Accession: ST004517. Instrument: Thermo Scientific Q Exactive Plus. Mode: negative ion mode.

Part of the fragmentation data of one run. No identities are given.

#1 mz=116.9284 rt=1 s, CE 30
<peaks>
62.0674 (I=312)
69.0158 (I=1000)
80.2063 (I=310)
97.4418 (I=516)
</peaks>

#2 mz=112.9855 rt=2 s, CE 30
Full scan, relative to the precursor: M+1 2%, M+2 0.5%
<peaks>
55.7638 (I=468)
59.5503 (I=395)
68.9245 (I=1000)
68.9277 (I=871)
97.4416 (I=623)
</peaks>

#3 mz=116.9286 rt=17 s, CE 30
<peaks>
54.7087 (I=268)
62.9795 (I=262)
69.0135 (I=1000)
79.3061 (I=351)
83.0474 (I=314)
97.4379 (I=386)
</peaks>

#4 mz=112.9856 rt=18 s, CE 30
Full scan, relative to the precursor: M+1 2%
<peaks>
50.1573 (I=293)
56.6432 (I=366)
64.7824 (I=308)
68.9261 (I=1000)
80.9642 (I=336)
97.4378 (I=521)
</peaks>

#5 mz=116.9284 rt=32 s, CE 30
<peaks>
57.6786 (I=848)
73.5002 (I=838)
74.4213 (I=868)
74.4899 (I=1000)
79.9805 (I=901)
85.6834 (I=976)
</peaks>

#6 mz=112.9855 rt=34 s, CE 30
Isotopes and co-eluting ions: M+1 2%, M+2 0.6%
<peaks>
68.7093 (I=360)
68.9186 (I=401)
68.9254 (I=1000)
68.9284 (I=426)
73.2254 (I=398)
80.4459 (I=396)
97.4421 (I=527)
</peaks>

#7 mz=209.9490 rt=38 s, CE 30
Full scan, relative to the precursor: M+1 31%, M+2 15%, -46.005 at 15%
<peaks>
50.7449 (I=140)
51.7618 (I=150)
61.9883 (I=1000)
69.4595 (I=374)
84.6522 (I=141)
88.3240 (I=151)
91.9339 (I=136)
97.4381 (I=294)
174.3748 (I=144)
209.9488 (I=711)
</peaks>

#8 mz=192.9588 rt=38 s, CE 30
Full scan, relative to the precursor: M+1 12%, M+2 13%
<peaks>
61.9883 (I=1000)
67.8968 (I=29)
90.9332 (I=50)
110.9794 (I=28)
144.0344 (I=27)
164.9637 (I=737)
165.9650 (I=51)
192.9587 (I=138)
</peaks>

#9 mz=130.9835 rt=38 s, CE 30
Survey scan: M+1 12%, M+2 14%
<peaks>
56.2417 (I=527)
60.6996 (I=556)
62.3229 (I=531)
62.5414 (I=513)
64.4735 (I=576)
69.7260 (I=1000)
97.4246 (I=555)
97.4392 (I=633)
</peaks>

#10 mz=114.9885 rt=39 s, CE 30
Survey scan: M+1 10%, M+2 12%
<peaks>
56.2616 (I=267)
61.5196 (I=280)
67.5583 (I=289)
68.6964 (I=1000)
90.1304 (I=270)
97.4367 (I=461)
97.4419 (I=430)
105.2426 (I=278)
</peaks>

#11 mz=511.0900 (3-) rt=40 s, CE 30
<peaks>
113.0242 (I=74)
241.0020 (I=82)
322.0285 (I=57)
349.0373 (I=86)
349.3719 (I=39)
403.0548 (I=108)
451.0690 (I=53)
451.4022 (I=34)
484.0805 (I=32)
511.0900 (I=1000)
646.1334 (I=202)
646.6360 (I=96)
647.1372 (I=31)
727.1602 (I=21)
</peaks>

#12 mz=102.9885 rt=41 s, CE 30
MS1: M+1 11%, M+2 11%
<peaks>
50.1075 (I=175)
54.1805 (I=168)
59.9819 (I=178)
64.4626 (I=178)
64.8530 (I=206)
68.1717 (I=1000)
71.1660 (I=193)
96.8689 (I=200)
97.4380 (I=425)
97.4432 (I=216)
</peaks>

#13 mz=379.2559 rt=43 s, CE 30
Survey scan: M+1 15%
<peaks>
130.9835 (I=90)
145.0981 (I=1000)
146.1020 (I=25)
154.0620 (I=22)
158.9784 (I=249)
159.9798 (I=37)
176.0440 (I=66)
226.9658 (I=127)
244.0316 (I=26)
312.0188 (I=21)
333.9485 (I=23)
</peaks>

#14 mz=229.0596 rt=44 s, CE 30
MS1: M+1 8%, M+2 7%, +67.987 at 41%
<peaks>
132.9809 (I=30)
145.0981 (I=1000)
146.1017 (I=26)
160.9752 (I=38)
</peaks>

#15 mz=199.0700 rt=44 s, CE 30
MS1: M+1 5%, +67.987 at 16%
<peaks>
112.9854 (I=55)
131.0824 (I=1000)
199.0698 (I=21)
</peaks>

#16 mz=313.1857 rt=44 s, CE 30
<peaks>
80.9651 (I=37)
124.0401 (I=33)
128.9592 (I=32)
130.9833 (I=39)
132.9809 (I=62)
145.0981 (I=1000)
158.9783 (I=80)
160.9750 (I=121)
184.0611 (I=97)
200.9267 (I=54)
229.0597 (I=144)
245.0623 (I=62)
245.1704 (I=32)
313.1864 (I=131)
</peaks>

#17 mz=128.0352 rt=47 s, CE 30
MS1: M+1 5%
<peaks>
51.5453 (I=787)
51.6733 (I=949)
54.4177 (I=827)
55.7254 (I=996)
57.5406 (I=1000)
67.1741 (I=891)
72.0746 (I=833)
</peaks>

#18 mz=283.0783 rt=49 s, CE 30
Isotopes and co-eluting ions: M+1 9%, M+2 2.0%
<peaks>
61.9883 (I=1000)
</peaks>

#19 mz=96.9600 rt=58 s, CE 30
<peaks>
78.9590 (I=495)
79.9573 (I=45)
96.9600 (I=1000)
</peaks>

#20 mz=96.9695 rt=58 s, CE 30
<peaks>
78.9590 (I=1000)
79.9573 (I=98)
</peaks>

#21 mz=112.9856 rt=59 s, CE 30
<peaks>
56.0098 (I=909)
70.3574 (I=1000)
74.7961 (I=802)
97.4382 (I=963)
109.3248 (I=776)
</peaks>

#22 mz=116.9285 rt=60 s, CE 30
<peaks>
51.2719 (I=862)
53.4841 (I=934)
59.8809 (I=963)
80.5148 (I=1000)
82.5363 (I=990)
</peaks>

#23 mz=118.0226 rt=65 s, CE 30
<peaks>
55.0818 (I=971)
62.1384 (I=961)
84.4644 (I=1000)
85.1790 (I=868)
88.0132 (I=925)
110.3654 (I=829)
</peaks>

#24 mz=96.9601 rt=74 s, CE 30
<peaks>
78.9590 (I=785)
79.9572 (I=44)
96.9600 (I=1000)
</peaks>

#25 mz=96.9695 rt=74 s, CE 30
<peaks>
78.9589 (I=1000)
79.9573 (I=55)
</peaks>

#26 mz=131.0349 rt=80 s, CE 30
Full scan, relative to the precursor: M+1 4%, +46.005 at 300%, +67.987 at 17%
<peaks>
56.4668 (I=417)
58.7355 (I=527)
59.7477 (I=490)
68.9267 (I=944)
68.9303 (I=1000)
81.4982 (I=450)
84.1345 (I=569)
86.8452 (I=523)
97.4365 (I=674)
98.7283 (I=492)
107.6381 (I=547)
113.5288 (I=526)
</peaks>

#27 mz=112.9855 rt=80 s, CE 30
<peaks>
52.5295 (I=998)
60.1825 (I=1000)
86.7760 (I=978)
</peaks>

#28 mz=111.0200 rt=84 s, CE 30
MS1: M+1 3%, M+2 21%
<peaks>
63.4098 (I=457)
68.9151 (I=1000)
79.0518 (I=435)
89.3722 (I=588)
97.4412 (I=795)
108.1631 (I=452)
</peaks>

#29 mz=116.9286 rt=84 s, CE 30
<peaks>
67.3542 (I=250)
68.8117 (I=1000)
71.8968 (I=222)
72.3750 (I=234)
97.4416 (I=467)
111.9058 (I=231)
113.2746 (I=230)
</peaks>

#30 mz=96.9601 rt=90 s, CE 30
<peaks>
78.9590 (I=491)
79.9574 (I=42)
96.9600 (I=1000)
</peaks>

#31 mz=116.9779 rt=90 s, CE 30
<peaks>
64.9926 (I=993)
84.8489 (I=1000)
</peaks>

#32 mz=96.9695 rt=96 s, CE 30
<peaks>
78.9589 (I=1000)
79.9571 (I=39)
96.9691 (I=164)
</peaks>

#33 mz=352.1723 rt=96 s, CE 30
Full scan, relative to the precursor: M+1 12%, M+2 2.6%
<peaks>
61.9883 (I=1000)
</peaks>

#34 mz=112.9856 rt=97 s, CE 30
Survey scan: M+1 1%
<peaks>
58.0861 (I=333)
68.6850 (I=1000)
73.4302 (I=420)
91.1378 (I=301)
92.0152 (I=302)
93.8183 (I=341)
97.4408 (I=685)
</peaks>

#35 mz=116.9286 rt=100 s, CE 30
<peaks>
71.7369 (I=1000)
73.9824 (I=740)
83.4279 (I=772)
94.8474 (I=688)
95.6369 (I=927)
96.0104 (I=685)
108.7617 (I=852)
</peaks>

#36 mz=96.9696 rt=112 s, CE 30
<peaks>
78.9590 (I=1000)
79.9574 (I=36)
96.9692 (I=144)
</peaks>

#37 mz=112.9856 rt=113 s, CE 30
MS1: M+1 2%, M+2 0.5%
<peaks>
59.8844 (I=899)
71.5855 (I=933)
76.0298 (I=913)
84.5363 (I=1000)
94.9526 (I=947)
104.3833 (I=968)
110.0682 (I=897)
</peaks>

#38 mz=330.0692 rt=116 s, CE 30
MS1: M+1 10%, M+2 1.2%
<peaks>
61.9883 (I=1000)
68.3158 (I=27)
70.6347 (I=29)
90.2710 (I=28)
113.0738 (I=29)
131.6183 (I=29)
267.0735 (I=93)
</peaks>

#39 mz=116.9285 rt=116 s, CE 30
<peaks>
65.3039 (I=731)
70.5970 (I=1000)
86.7568 (I=738)
91.8639 (I=738)
</peaks>

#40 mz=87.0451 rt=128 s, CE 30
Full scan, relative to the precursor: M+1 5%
<peaks>
56.7813 (I=123)
57.6587 (I=112)
63.1960 (I=140)
70.5932 (I=145)
83.2262 (I=132)
87.0450 (I=1000)
</peaks>

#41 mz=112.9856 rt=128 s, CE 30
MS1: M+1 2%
<peaks>
51.8051 (I=918)
59.0609 (I=1000)
59.4616 (I=930)
77.1494 (I=873)
86.2822 (I=955)
</peaks>

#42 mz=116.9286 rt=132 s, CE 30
<peaks>
52.1527 (I=872)
55.0356 (I=731)
73.8560 (I=1000)
85.3144 (I=895)
97.4395 (I=845)
114.2612 (I=785)
</peaks>

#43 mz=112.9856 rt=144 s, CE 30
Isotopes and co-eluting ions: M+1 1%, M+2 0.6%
<peaks>
83.4491 (I=739)
85.5163 (I=823)
85.8501 (I=1000)
95.3080 (I=804)
</peaks>

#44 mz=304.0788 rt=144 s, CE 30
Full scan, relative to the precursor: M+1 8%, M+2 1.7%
<peaks>
59.9650 (I=33)
61.9884 (I=1000)
189.9961 (I=28)
260.8759 (I=31)
</peaks>

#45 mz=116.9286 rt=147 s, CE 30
<peaks>
52.3317 (I=980)
56.3916 (I=803)
85.1539 (I=861)
97.4396 (I=916)
99.8148 (I=1000)
</peaks>

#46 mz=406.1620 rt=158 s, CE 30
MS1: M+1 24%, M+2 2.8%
<peaks>
72.0090 (I=41)
74.0246 (I=31)
147.0452 (I=183)
164.0715 (I=1000)
165.0738 (I=21)
241.0836 (I=22)
</peaks>

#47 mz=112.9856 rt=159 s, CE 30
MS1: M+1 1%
<peaks>
51.4001 (I=956)
56.3487 (I=874)
66.6449 (I=1000)
</peaks>

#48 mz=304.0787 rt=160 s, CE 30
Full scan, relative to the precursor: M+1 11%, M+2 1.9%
<peaks>
61.9883 (I=1000)
</peaks>

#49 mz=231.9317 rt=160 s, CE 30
<peaks>
72.0090 (I=37)
99.9257 (I=103)
100.9332 (I=31)
115.9204 (I=72)
116.0175 (I=27)
116.9282 (I=37)
143.9517 (I=26)
147.0449 (I=229)
164.0715 (I=1000)
165.0748 (I=28)
175.9419 (I=40)
187.9418 (I=63)
</peaks>

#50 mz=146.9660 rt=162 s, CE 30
<peaks>
61.9883 (I=1000)
70.0549 (I=49)
74.0917 (I=39)
99.0088 (I=59)
102.9486 (I=147)
</peaks>

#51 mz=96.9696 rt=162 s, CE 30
<peaks>
78.9590 (I=1000)
79.9571 (I=22)
96.9693 (I=163)
</peaks>

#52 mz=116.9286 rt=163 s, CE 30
<peaks>
51.3354 (I=804)
55.7442 (I=1000)
56.5503 (I=749)
99.4070 (I=998)
101.0953 (I=965)
</peaks>

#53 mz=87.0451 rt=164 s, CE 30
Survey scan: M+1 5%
<peaks>
51.5004 (I=145)
64.9522 (I=180)
66.2420 (I=175)
87.0452 (I=1000)
</peaks>

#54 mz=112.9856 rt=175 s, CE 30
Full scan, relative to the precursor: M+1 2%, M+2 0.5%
<peaks>
51.0317 (I=644)
52.5700 (I=716)
60.8362 (I=790)
61.4187 (I=746)
80.4282 (I=810)
97.4395 (I=1000)
101.2943 (I=724)
</peaks>

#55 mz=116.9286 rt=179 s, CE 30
<peaks>
56.5752 (I=943)
81.5122 (I=927)
94.5371 (I=1000)
</peaks>

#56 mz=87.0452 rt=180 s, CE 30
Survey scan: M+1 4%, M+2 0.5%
<peaks>
59.1159 (I=77)
61.5202 (I=74)
64.8734 (I=78)
70.3525 (I=94)
81.9726 (I=93)
87.0450 (I=1000)
</peaks>

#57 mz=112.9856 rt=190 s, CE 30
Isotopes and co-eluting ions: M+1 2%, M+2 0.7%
<peaks>
51.2890 (I=885)
52.9300 (I=851)
55.5329 (I=1000)
61.1572 (I=994)
97.6683 (I=957)
</peaks>

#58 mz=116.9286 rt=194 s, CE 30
<peaks>
50.1005 (I=1000)
52.9783 (I=935)
53.4841 (I=857)
61.3492 (I=979)
68.0610 (I=915)
71.6350 (I=784)
71.7382 (I=916)
99.2838 (I=989)
100.2375 (I=951)
</peaks>

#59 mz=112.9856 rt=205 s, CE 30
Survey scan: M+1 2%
<peaks>
50.1935 (I=852)
52.1574 (I=852)
55.3089 (I=863)
59.6202 (I=844)
68.0140 (I=852)
69.1432 (I=870)
70.2706 (I=1000)
70.2744 (I=689)
70.9276 (I=899)
</peaks>

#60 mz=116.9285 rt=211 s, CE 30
<peaks>
56.3555 (I=658)
66.2839 (I=770)
78.9303 (I=647)
89.1935 (I=1000)
108.6964 (I=722)
</peaks>

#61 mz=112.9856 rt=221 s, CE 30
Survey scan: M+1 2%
<peaks>
66.3661 (I=961)
72.0765 (I=907)
95.2976 (I=1000)
</peaks>

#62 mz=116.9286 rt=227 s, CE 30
<peaks>
51.5636 (I=690)
77.7655 (I=743)
88.9813 (I=1000)
</peaks>

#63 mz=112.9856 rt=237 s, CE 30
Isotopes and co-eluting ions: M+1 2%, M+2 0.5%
<peaks>
50.5688 (I=462)
57.0015 (I=469)
66.4603 (I=519)
69.5969 (I=1000)
88.4525 (I=540)
97.4401 (I=729)
</peaks>

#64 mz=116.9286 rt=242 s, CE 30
<peaks>
56.3391 (I=940)
86.0590 (I=921)
93.3896 (I=994)
102.9203 (I=1000)
</peaks>

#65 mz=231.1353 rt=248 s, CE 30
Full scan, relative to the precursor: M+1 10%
<peaks>
69.0244 (I=1000)
69.0280 (I=982)
99.9254 (I=670)
115.9204 (I=805)
144.9234 (I=581)
169.0879 (I=542)
175.9410 (I=653)
187.9413 (I=776)
215.1991 (I=453)
</peaks>

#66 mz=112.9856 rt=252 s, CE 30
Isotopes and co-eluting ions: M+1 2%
<peaks>
51.4339 (I=732)
53.1738 (I=808)
59.3344 (I=893)
61.1382 (I=972)
68.7065 (I=836)
71.9790 (I=829)
103.0230 (I=1000)
</peaks>

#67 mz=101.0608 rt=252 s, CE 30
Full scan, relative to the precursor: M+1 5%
<peaks>
79.7579 (I=1000)
</peaks>

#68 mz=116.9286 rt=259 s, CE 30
<peaks>
52.9569 (I=905)
55.9119 (I=829)
63.5875 (I=1000)
68.7822 (I=913)
</peaks>

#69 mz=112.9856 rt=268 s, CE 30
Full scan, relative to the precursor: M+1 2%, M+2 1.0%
<peaks>
51.1693 (I=848)
103.2349 (I=1000)
</peaks>

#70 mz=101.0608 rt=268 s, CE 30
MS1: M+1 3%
<peaks>
63.4662 (I=1000)
</peaks>

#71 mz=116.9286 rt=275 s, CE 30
<peaks>
75.2071 (I=1000)
84.1045 (I=925)
</peaks>

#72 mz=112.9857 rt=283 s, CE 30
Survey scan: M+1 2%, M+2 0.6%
<peaks>
58.4104 (I=1000)
70.4812 (I=838)
101.5102 (I=897)
</peaks>

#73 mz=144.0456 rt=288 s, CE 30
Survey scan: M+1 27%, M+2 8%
<peaks>
66.5014 (I=143)
68.2500 (I=242)
68.2540 (I=542)
81.0764 (I=136)
97.4395 (I=434)
101.0606 (I=204)
141.2567 (I=141)
144.0454 (I=1000)
</peaks>

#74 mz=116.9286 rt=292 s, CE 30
<peaks>
51.8400 (I=823)
55.4974 (I=775)
66.4350 (I=831)
67.9259 (I=1000)
68.2389 (I=786)
70.5977 (I=992)
73.8750 (I=868)
91.7996 (I=965)
114.4617 (I=767)
</peaks>

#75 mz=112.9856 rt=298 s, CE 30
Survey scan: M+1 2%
<peaks>
60.2890 (I=469)
63.9318 (I=371)
64.0751 (I=372)
69.4498 (I=1000)
97.4389 (I=792)
</peaks>

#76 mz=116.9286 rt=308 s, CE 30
<peaks>
53.5602 (I=1000)
57.9897 (I=901)
</peaks>

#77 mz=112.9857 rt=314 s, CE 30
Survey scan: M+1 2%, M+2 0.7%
<peaks>
84.1902 (I=952)
85.0771 (I=820)
99.9551 (I=883)
106.0952 (I=1000)
</peaks>

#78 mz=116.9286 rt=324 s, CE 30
<peaks>
61.0804 (I=779)
66.1151 (I=773)
70.1937 (I=1000)
70.5955 (I=1000)
74.4749 (I=858)
77.7953 (I=834)
83.0932 (I=863)
102.9336 (I=858)
113.4323 (I=919)
</peaks>

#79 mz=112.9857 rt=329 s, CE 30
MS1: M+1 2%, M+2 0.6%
<peaks>
72.2732 (I=1000)
74.4177 (I=887)
87.2301 (I=1000)
89.3860 (I=992)
100.2180 (I=915)
103.4231 (I=921)
</peaks>

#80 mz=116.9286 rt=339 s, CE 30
<peaks>
53.0291 (I=945)
66.9102 (I=899)
68.9012 (I=815)
109.1398 (I=1000)
</peaks>

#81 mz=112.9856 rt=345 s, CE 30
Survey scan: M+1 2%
<peaks>
52.7149 (I=975)
55.1101 (I=843)
58.6125 (I=937)
72.6891 (I=952)
74.6632 (I=906)
81.9146 (I=860)
101.0704 (I=1000)
</peaks>

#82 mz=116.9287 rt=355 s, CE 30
<peaks>
52.1561 (I=967)
59.0660 (I=888)
66.6101 (I=950)
98.1226 (I=1000)
</peaks>

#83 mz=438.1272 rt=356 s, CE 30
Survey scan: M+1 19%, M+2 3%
<peaks>
61.9883 (I=1000)
68.0292 (I=59)
</peaks>

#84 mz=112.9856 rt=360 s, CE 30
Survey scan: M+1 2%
<peaks>
53.2330 (I=824)
55.2477 (I=802)
78.2462 (I=899)
93.7164 (I=1000)
108.6824 (I=970)
</peaks>

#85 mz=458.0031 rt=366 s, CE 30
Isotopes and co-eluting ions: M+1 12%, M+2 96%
<peaks>
61.9884 (I=1000)
67.9825 (I=37)
458.0013 (I=25)
</peaks>

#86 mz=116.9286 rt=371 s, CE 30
<peaks>
56.5078 (I=455)
58.6419 (I=490)
69.8061 (I=1000)
97.4393 (I=660)
</peaks>

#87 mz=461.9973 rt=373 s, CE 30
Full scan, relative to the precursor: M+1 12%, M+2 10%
<peaks>
61.9884 (I=1000)
67.9732 (I=28)
67.9773 (I=26)
</peaks>

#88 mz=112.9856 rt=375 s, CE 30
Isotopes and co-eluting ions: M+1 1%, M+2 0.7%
<peaks>
51.3022 (I=835)
60.2407 (I=937)
63.5188 (I=967)
78.8306 (I=1000)
99.5769 (I=892)
</peaks>

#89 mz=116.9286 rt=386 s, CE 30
<peaks>
68.0044 (I=512)
68.0074 (I=1000)
68.0106 (I=854)
74.0881 (I=354)
105.9559 (I=327)
</peaks>

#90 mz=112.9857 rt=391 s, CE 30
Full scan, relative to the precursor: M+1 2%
<peaks>
51.2033 (I=1000)
57.0039 (I=862)
109.3000 (I=999)
</peaks>

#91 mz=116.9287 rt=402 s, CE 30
<peaks>
91.7993 (I=853)
97.7943 (I=996)
106.1953 (I=1000)
</peaks>
